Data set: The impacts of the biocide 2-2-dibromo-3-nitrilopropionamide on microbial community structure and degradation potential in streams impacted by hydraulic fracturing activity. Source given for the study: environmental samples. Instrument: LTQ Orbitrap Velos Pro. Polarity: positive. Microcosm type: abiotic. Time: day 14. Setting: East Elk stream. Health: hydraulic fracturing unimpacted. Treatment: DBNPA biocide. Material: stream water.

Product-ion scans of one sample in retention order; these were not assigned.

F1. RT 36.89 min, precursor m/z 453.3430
#质荷比 相对强度
453.3464 999
435.3362 625
436.3396 194
209.1664 194
336.2304 179
226.1929 107
210.1504 54
417.3257 40
337.2339 31
343.3092 21
210.1696 19
335.2467 15
228.1610 13

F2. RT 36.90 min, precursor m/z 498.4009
#质荷比 相对强度
453.3456 999
481.3405 649
480.3560 198
481.1048 127
354.2402 124
470.3719 80
371.3032 76
337.2134 76
255.1710 51
244.2026 47
463.3304 28
480.2954 23
159.0924 20

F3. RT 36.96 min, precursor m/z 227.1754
#质荷比 相对强度
209.1649 999
213.1780 138
100.1121 107
218.1701 37
117.1387 30

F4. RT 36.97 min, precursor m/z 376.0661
#质荷比 相对强度
357.2287 999
358.2313 225
339.2182 153
355.2224 91
358.0348 85
120.0236 60
348.0989 41
337.2126 24
304.0621 23
334.0359 23
305.0074 23
348.0490 22

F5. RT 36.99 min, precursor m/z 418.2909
#质荷比 相对强度
401.0771 999
337.2505 465
400.7610 462
402.0622 334
336.2481 314
375.0191 287
402.0244 264
120.0236 230
210.1680 152
374.1816 146
369.0805 137
311.2611 120
209.1646 114
310.2568 109

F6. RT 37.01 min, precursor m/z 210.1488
#质荷比 相对强度
182.1540 999
128.0707 595
210.1490 508
192.1384 382
111.0441 235
140.0707 229
100.1121 176
126.0914 89
164.1434 86
139.0866 73
100.0757 72
112.0757 68
127.0866 56
166.1591 42

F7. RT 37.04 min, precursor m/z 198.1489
#质荷比 相对强度
170.1539 999
180.1384 337
152.1435 204
88.1120 91
198.1489 85
85.0648 78
181.1012 45
110.0600 33
181.9174 28
153.9113 26
171.9218 24
185.9011 20

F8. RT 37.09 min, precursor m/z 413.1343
#质荷比 相对强度
396.1272 999
369.0800 288
378.1166 132
396.0684 121
395.0661 120
396.2855 74
397.2890 44
368.0766 44
395.3015 37
255.1704 33
396.7661 33
306.0760 30
120.0235 28
269.1859 24

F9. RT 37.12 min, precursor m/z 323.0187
#质荷比 相对强度
323.0185 999
304.0240 390
295.0237 121
251.0339 101
305.0275 59
223.0388 8

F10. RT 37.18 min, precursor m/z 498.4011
#质荷比 相对强度
482.3441 999
481.3617 219
481.3045 192
354.2405 127
471.3760 126
337.2139 117
355.2433 113
372.3070 99
382.2355 84
481.3352 80
338.2171 69
244.2033 59
255.1717 56
481.1056 55

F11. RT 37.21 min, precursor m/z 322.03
#质荷比 相对强度
304.0241 999
322.0348 132
295.0238 65
251.0340 51
303.0402 34

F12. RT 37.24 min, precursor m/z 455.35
#质荷比 相对强度
455.3497 999
436.3366 837
209.1651 221
210.1683 205
337.2318 204
437.3396 85
418.3262 74
336.2285 73
226.1915 72
227.1950 70
210.1491 57
211.1523 55
327.2841 39
344.3105 19

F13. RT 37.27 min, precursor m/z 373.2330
#质荷比 相对强度
356.2264 999
242.1388 486
355.2229 485
243.1422 212
338.2157 170
114.0914 125
337.2119 71
224.1282 53
225.1314 27
120.0236 26
356.9119 24
115.0947 21

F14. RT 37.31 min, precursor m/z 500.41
#质荷比 相对强度
482.2873 999
483.3466 759
355.2251 255
482.3405 185
372.2513 181
337.2137 147
482.3678 140
373.2544 122
338.2170 111
464.2768 101
354.2401 97
472.3780 88
356.2307 71
383.2390 68

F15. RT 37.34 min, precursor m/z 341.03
#质荷比 相对强度
276.7278 999
331.2541 622
277.2294 341
331.7557 296
210.1489 287
322.0347 178
227.1755 169
323.1964 98
323.0380 79
228.1595 63
323.0190 63
211.1522 49
322.2489 45
322.0709 42

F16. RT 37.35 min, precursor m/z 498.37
#质荷比 相对强度
481.3386 999
453.3438 383
480.3544 261
354.2387 152
371.3017 133
470.3701 127
337.2122 113
244.2020 98
255.1704 72
463.3275 33
354.2754 26
336.2276 25

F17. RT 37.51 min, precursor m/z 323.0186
#质荷比 相对强度
323.0185 999
295.0236 242
251.0338 200
305.0275 36
223.0389 21

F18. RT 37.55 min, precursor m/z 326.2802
#质荷比 相对强度
326.2801 999
209.1649 379
210.1489 346
308.2696 337
227.1755 171
308.1605 64
182.1539 40
100.1120 28
199.2169 26
309.2535 15
182.1904 13
192.1384 10
226.1916 8
147.1169 8

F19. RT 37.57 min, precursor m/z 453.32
#质荷比 相对强度
435.3335 999
336.2285 158
209.1651 131
436.3371 100
226.1916 73
210.1491 44
417.3232 39

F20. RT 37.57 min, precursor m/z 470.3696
#质荷比 相对强度
452.3317 999
451.3280 133
243.1704 101
355.2420 91
226.1438 88
353.2071 88
354.2107 85
434.3211 80
453.3170 72
209.1648 64
227.1474 45
244.1740 43
354.2388 36
343.3067 32

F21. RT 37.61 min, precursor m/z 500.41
#质荷比 相对强度
482.3073 999
482.2794 242
383.2376 178
464.2953 171
456.3274 151
338.2161 129
483.3447 120
355.2235 116
356.2252 87
355.2389 86
386.3210 76
337.2118 75
455.2951 71
446.2845 57

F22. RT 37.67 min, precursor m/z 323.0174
#质荷比 相对强度
323.0186 999
304.0242 227
295.0238 147
251.0340 114
305.0276 33
223.0389 11

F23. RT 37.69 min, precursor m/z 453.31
#质荷比 相对强度
435.3338 999
336.2287 151
209.1653 133
436.3374 98
226.1918 74
210.1493 46
417.3234 38

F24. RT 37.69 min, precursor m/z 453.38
#质荷比 相对强度
435.3339 999
336.2288 141
209.1653 122
226.1918 68
436.3376 46
210.1493 38
417.3235 37

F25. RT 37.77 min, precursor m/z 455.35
#质荷比 相对强度
455.3519 999
436.3386 824
337.2334 198
209.1660 195
210.1693 192
336.2300 69
418.3281 67
226.1926 63
227.1960 62
210.1500 48
211.1533 43
437.3416 31
327.2856 28

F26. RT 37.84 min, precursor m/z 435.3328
#质荷比 相对强度
336.2305 999
435.3362 918
226.1930 478
209.1665 324
417.3257 299
337.2338 227
210.1505 223
418.3289 90
335.2470 80
227.1965 78
228.1610 65
309.2560 45
182.1553 41
210.1697 31

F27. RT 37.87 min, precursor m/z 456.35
#质荷比 相对强度
437.3393 999
456.3522 809
210.1683 187
209.1650 158
338.2346 152
337.2318 93
211.1716 78
419.3291 64
227.1949 52
226.1914 49
435.3333 47
211.1522 39
336.2281 33
210.1489 23

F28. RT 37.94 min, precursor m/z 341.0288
#质荷比 相对强度
276.7278 999
331.2540 617
277.2294 383
331.7556 378
210.1490 322
227.1755 193
322.0347 141
323.1964 123
323.0187 122
323.0378 111
322.2490 87
228.1595 72
332.2574 58
277.7310 46

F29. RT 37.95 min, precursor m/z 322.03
#质荷比 相对强度
304.0238 999
295.0235 494
251.0337 355
322.0343 71
223.0387 38
303.0399 37
305.0275 34

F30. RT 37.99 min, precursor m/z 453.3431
#质荷比 相对强度
435.3362 999
453.3466 844
436.3396 277
209.1664 171
336.2305 167
226.1930 89
210.1504 51
417.3257 39
343.3092 24

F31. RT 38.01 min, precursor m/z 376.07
#质荷比 相对强度
341.0292 999
359.0398 640
323.0184 156
357.2288 140
358.2310 25

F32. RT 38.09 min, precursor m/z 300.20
#质荷比 相对强度
291.2087 999
193.1385 314
290.7071 271
250.1544 161
282.6954 159
291.7099 156
234.1777 53
216.1230 49
282.1936 39
283.1959 31
272.1674 26

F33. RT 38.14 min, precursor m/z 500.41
#质荷比 相对强度
482.3090 999
482.2832 973
355.2417 783
338.2160 613
483.2907 418
337.2128 399
483.3447 365
383.2372 358
356.2267 331
372.2673 316
354.2389 270
482.3360 264
409.9725 200
373.2534 183

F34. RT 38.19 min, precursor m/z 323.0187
#质荷比 相对强度
323.0201 999
304.0256 169
295.0251 157
251.0351 125
305.0290 27
223.0399 13

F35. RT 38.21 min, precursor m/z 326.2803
#质荷比 相对强度
326.2802 999
209.1650 450
308.2697 414
210.1490 372
227.1755 200
308.1603 103
317.1747 82
309.2174 72
182.1540 46
309.1806 38
100.1121 30
199.2169 29
308.2044 19
298.0318 19

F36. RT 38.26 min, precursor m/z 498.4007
#质荷比 相对强度
481.3035 999
354.2401 939
337.2133 764
382.2352 456
371.2669 442
355.2240 431
482.3433 427
482.2878 285
481.3377 257
372.2506 191
454.2927 149
454.3478 143
272.1978 129
463.2936 125

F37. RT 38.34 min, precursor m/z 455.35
#质荷比 相对强度
455.3501 999
436.3369 806
337.2321 195
209.1653 190
210.1685 182
336.2288 70
418.3265 66
226.1917 63
227.1952 58
210.1492 52
211.1525 49
437.3400 47
327.2844 29
344.3110 16

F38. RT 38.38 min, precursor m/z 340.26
#质荷比 相对强度
331.2539 999
276.7278 790
322.0348 581
331.7556 239
210.1490 216
227.1754 142
323.1966 142
330.7620 90
277.2295 88
267.7225 49
322.2488 49
228.1595 47
323.0188 38
275.7202 37

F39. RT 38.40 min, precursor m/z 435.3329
#质荷比 相对强度
336.2303 999
435.3360 865
226.1929 482
209.1664 325
417.3255 311
210.1504 222
337.2337 200
418.3287 82
335.2468 80
227.1963 69
228.1609 58
309.2558 45
182.1552 41
308.2717 22

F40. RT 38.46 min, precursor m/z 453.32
#质荷比 相对强度
435.3336 999
336.2286 124
209.1652 113
226.1917 56
210.1492 31
417.3232 29

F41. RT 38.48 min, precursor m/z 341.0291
#质荷比 相对强度
276.7278 999
331.2541 594
331.7558 469
210.1490 311
277.2295 310
227.1755 185
322.0348 112
332.2573 85
323.1965 83
323.0190 81
323.0379 80
228.1595 62
322.2491 47
277.7308 42

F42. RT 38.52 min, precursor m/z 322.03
#质荷比 相对强度
304.0244 999
295.0239 869
251.0341 672
223.0392 69
305.0276 50
303.0403 34
175.0025 21

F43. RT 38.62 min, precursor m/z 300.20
#质荷比 相对强度
291.2089 999
193.1385 937
290.7071 547
250.1545 497
234.1777 162
216.1230 150
282.6954 141
291.7104 130
282.1938 95
272.1675 83
230.1386 62
123.1169 54
206.1464 48
283.1970 35

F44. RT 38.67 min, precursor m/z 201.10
#质荷比 相对强度
201.1024 999
108.0444 513
184.0760 50
187.0280 41
173.0344 37
191.9248 33
160.0632 24
159.9455 24
186.0289 20
120.0237 18
94.0648 16
183.1569 14

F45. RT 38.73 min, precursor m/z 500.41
#质荷比 相对强度
482.3079 999
482.1069 456
482.2880 432
383.2374 376
482.3405 362
338.2162 354
355.2408 321
355.2269 253
337.2125 242
409.9725 228
372.2504 219
354.2384 185
356.2271 181
483.2901 146

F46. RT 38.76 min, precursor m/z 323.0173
#质荷比 相对强度
323.0189 999
295.0240 172
251.0342 130
304.0245 100
223.0392 14
305.0279 14

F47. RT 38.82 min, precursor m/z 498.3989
#质荷比 相对强度
481.3021 999
481.1033 759
337.2117 671
354.2386 531
481.3382 395
454.3473 371
382.2340 316
482.3422 279
355.2226 261
482.2845 190
482.1060 167
371.2652 152
463.2906 146
159.0914 118

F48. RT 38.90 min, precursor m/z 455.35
#质荷比 相对强度
455.3499 999
436.3366 772
209.1651 209
210.1684 205
337.2318 197
437.3397 78
336.2285 72
418.3263 71
226.1916 69
227.1950 66
211.1523 56
210.1491 55
327.2840 37
344.3106 19

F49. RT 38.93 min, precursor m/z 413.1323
#质荷比 相对强度
368.0765 999
395.1240 219
395.0659 51
377.1131 24

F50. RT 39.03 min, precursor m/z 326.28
#质荷比 相对强度
326.2804 999
209.1651 446
210.1490 412
308.2698 393
227.1756 224
308.1606 79
307.8514 41
182.1541 37
298.0319 34
294.1896 34
199.2171 28
309.1805 28
100.1121 26
309.2178 25

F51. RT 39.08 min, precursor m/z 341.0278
#质荷比 相对强度
276.7280 999
331.2542 608
331.7560 366
277.2297 331
210.1491 310
227.1756 192
322.0349 85
323.0192 75
228.1596 75
323.0381 60
332.2576 58
277.7312 42
323.1969 41
211.1523 36

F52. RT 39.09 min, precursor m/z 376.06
#质荷比 相对强度
341.0291 999
359.0397 632
323.0184 159
357.2286 95

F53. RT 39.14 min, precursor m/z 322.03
#质荷比 相对强度
295.0237 999
251.0339 719
304.0241 717
223.0389 70
305.0275 49
322.0342 36
303.0396 24

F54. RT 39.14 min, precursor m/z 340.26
#质荷比 相对强度
276.7278 999
331.2541 893
322.0348 443
210.1490 278
227.1755 169
331.7556 143
323.1966 65
277.2295 63
228.1594 50
267.7227 46
322.2490 43
330.2463 43
330.7616 37
275.7200 25

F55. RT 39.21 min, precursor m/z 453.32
#质荷比 相对强度
435.3335 999
336.2286 119
209.1652 113
226.1917 53
210.1492 32
417.3231 29

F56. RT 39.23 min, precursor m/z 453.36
#质荷比 相对强度
435.3335 999
209.1652 109
336.2285 107
226.1917 49
417.3230 27
210.1492 27

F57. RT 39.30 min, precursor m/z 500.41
#质荷比 相对强度
383.2372 999
338.2157 872
482.3081 804
482.3415 497
482.2834 487
337.2125 470
482.1068 465
356.2261 455
355.2246 392
355.2401 365
455.2943 342
382.2342 332
273.2003 262
354.2388 218

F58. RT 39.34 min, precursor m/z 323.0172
#质荷比 相对强度
323.0186 999
295.0239 167
251.0341 129
304.0244 81
223.0391 13
305.0276 12

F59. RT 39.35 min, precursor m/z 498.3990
#质荷比 相对强度
382.2339 999
337.2123 942
481.3019 533
355.2227 435
481.3386 369
354.2389 359
272.1970 354
454.2911 313
481.1032 263
471.3177 138
368.2541 133
453.3076 98
210.1488 95
255.1704 80

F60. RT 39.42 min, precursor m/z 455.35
#质荷比 相对强度
455.3503 999
436.3371 879
209.1653 222
337.2322 217
210.1686 210
437.3401 94
336.2289 77
226.1918 75
418.3267 73
227.1953 67
210.1493 60
211.1526 57
327.2845 35

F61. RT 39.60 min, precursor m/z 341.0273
#质荷比 相对强度
276.7278 999
331.2539 601
277.2295 303
331.7556 302
210.1490 296
227.1756 186
322.0349 76
228.1595 72
323.1965 50
323.0190 49
323.0379 46
332.2573 35
211.1521 34
267.7227 32

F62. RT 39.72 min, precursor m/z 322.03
#质荷比 相对强度
295.0241 999
251.0342 766
304.0246 628
223.0391 76
305.0280 43
303.0405 24

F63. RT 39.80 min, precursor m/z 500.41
#质荷比 相对强度
482.3426 999
482.3073 920
383.2374 631
338.2159 621
337.2123 331
482.1075 299
355.2238 295
356.2266 294
481.7347 290
355.2399 241
409.9726 236
455.2952 234
382.2338 190
369.2576 182

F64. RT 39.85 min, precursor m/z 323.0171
#质荷比 相对强度
323.0187 999
295.0239 171
251.0341 132
304.0244 80
223.0391 13
305.0278 11

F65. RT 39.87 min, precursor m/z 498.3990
#质荷比 相对强度
481.3388 999
382.2341 735
337.2125 713
481.3023 514
355.2229 390
354.2390 311
272.1971 255
454.2915 230
368.2547 194
481.1033 183
255.1706 126
482.3432 100
480.7269 90
471.3185 89

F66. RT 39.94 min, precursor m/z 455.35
#质荷比 相对强度
455.3497 999
436.3365 927
337.2318 217
209.1651 213
210.1683 207
437.3396 86
336.2285 77
418.3262 73
226.1916 71
227.1950 65
210.1490 58
211.1523 57
327.2840 37

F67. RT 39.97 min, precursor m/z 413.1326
#质荷比 相对强度
368.0765 999
395.1240 258
395.0660 85
377.1130 29

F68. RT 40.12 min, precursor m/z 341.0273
#质荷比 相对强度
276.7277 999
331.2539 652
277.2294 324
210.1490 297
331.7556 294
227.1755 174
322.0347 107
228.1594 69
323.1964 66
331.7274 61
323.0381 60
323.0190 48
211.1522 38
322.2488 33

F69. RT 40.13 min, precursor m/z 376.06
#质荷比 相对强度
341.0292 999
359.0398 621
323.0184 151
357.2289 80

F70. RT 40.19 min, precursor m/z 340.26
#质荷比 相对强度
276.7278 999
331.2540 720
322.0348 409
210.1490 261
227.1755 162
331.7556 72
323.1965 61
277.2296 55
228.1595 54
331.7280 51
267.7227 39
330.7614 37
322.2490 26
290.7074 23

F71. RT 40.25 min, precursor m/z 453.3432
#质荷比 相对强度
435.3363 999
453.3466 969
436.3396 292
336.2305 179
209.1664 176
226.1930 96
210.1504 52
417.3258 39
343.3092 27
337.2340 22

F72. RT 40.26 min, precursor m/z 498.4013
#质荷比 相对强度
453.3458 999
481.3415 328
481.1053 142
480.7281 99
480.3575 96
480.2905 88
470.3726 79
263.0546 70
471.0640 66
353.2682 66
268.8998 64
308.3129 64
244.2039 63
345.2699 63

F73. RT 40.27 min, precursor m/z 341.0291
#质荷比 相对强度
276.7278 999
331.2541 545
210.1490 328
277.2295 313
331.7556 239
227.1756 192
322.0347 85
228.1595 58
331.7276 44
211.1523 33
267.7227 30
323.0380 28
323.1965 26
323.0189 24

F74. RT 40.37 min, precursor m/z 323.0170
#质荷比 相对强度
323.0187 999
295.0238 173
251.0340 131
304.0243 70
223.0391 13
305.0277 11

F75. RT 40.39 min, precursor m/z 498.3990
#质荷比 相对强度
481.3386 999
481.3022 335
337.2122 284
382.2338 236
355.2227 173
481.1032 123
354.2390 113
454.2909 92
255.1706 69
323.1967 69
272.1967 65
368.2543 57
480.7267 50
482.3444 42

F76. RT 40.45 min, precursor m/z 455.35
#质荷比 相对强度
436.3370 999
455.3501 973
337.2321 215
209.1653 210
210.1685 194
437.3400 76
336.2289 73
418.3266 70
227.1952 70
226.1918 67
210.1493 53
211.1525 50
327.2844 31

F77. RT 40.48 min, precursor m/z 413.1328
#质荷比 相对强度
368.0765 999
395.1240 270
395.0661 100
377.1130 35

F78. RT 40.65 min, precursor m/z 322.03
#质荷比 相对强度
295.0241 999
251.0342 765
304.0245 572
223.0393 77
305.0281 40

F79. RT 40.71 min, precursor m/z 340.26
#质荷比 相对强度
276.7278 999
331.2540 731
322.0347 454
210.1490 290
227.1755 202
277.2295 99
331.7556 84
228.1594 58
323.1965 49
275.7198 37
267.7226 36
330.2461 34
331.7278 31
322.2490 30

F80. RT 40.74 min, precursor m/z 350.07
#质荷比 相对强度
322.0346 999
350.0659 724
340.7611 364
321.0508 178
304.0240 98
341.2624 87
277.2295 69
340.2595 52
303.0401 50
331.0712 45
276.7278 25
243.1466 22

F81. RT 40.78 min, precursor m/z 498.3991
#质荷比 相对强度
453.3440 999
481.3385 416
481.1031 237
480.7274 116
480.3534 106
354.2383 65
337.2126 60
470.0410 50
271.0454 33
272.1324 33
220.9688 32
451.6617 31
236.9753 29
268.0679 29

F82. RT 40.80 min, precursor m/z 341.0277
#质荷比 相对强度
276.7278 999
331.2542 602
277.2295 312
210.1490 299
331.7557 246
227.1756 181
322.0349 112
228.1594 69
323.1964 47
323.0189 37
323.0380 36
211.1523 35
267.7226 32
322.2490 25

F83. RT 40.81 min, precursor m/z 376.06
#质荷比 相对强度
341.0291 999
359.0397 608
323.0184 147
357.2286 56
366.2108 24

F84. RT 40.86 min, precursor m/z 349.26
#质荷比 相对强度
340.2592 999
321.0507 305
276.7278 152
339.7534 113
303.0401 79
331.0713 66
339.2517 48
322.0345 46
250.8806 45
343.3066 28
276.2220 21
285.2408 20

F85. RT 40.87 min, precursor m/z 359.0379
#质荷比 相对强度
341.2072 999
242.1388 284
340.2229 271
323.1964 177
342.2106 170
324.2001 133
340.2596 133
341.2916 109
114.0913 77
209.1651 65
341.0487 65
327.1915 46
341.2654 45
280.9686 45

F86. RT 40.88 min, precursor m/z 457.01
#质荷比 相对强度
438.3421 999
438.2963 272
341.2072 191
436.3366 125
440.3119 76
323.1965 52
439.3475 51
210.1683 38
439.3224 34
339.2374 33
338.2346 29
354.2388 28
209.1649 26
437.3390 22

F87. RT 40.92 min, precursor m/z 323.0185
#质荷比 相对强度
323.0202 999
295.0252 174
251.0352 134
304.0257 76
223.0401 15
305.0292 13
305.2238 6

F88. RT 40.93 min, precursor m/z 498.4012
#质荷比 相对强度
481.3409 999
481.3047 243
337.2138 234
355.2245 169
382.2356 135
481.1052 119
255.1715 101
354.2403 92
471.3553 57
482.3210 57
482.3475 53
480.7295 52
454.2928 49
272.1981 43

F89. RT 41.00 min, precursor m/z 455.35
#质荷比 相对强度
436.3365 999
455.3498 927
337.2318 200
209.1651 196
210.1684 185
418.3262 72
336.2285 71
226.1916 64
227.1950 61
437.3396 51
210.1491 49
211.1524 44
327.2841 29

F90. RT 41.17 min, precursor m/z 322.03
#质荷比 相对强度
295.0240 999
251.0342 799
304.0244 645
223.0392 75
305.0280 42
175.0022 23
303.0404 22

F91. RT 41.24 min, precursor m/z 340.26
#质荷比 相对强度
276.7278 999
331.2540 736
322.0348 407
210.1490 281
227.1755 179
275.7201 153
330.2465 104
276.2218 80
330.7493 74
228.1596 68
267.7227 47
323.1964 46
322.2491 42
331.7554 38
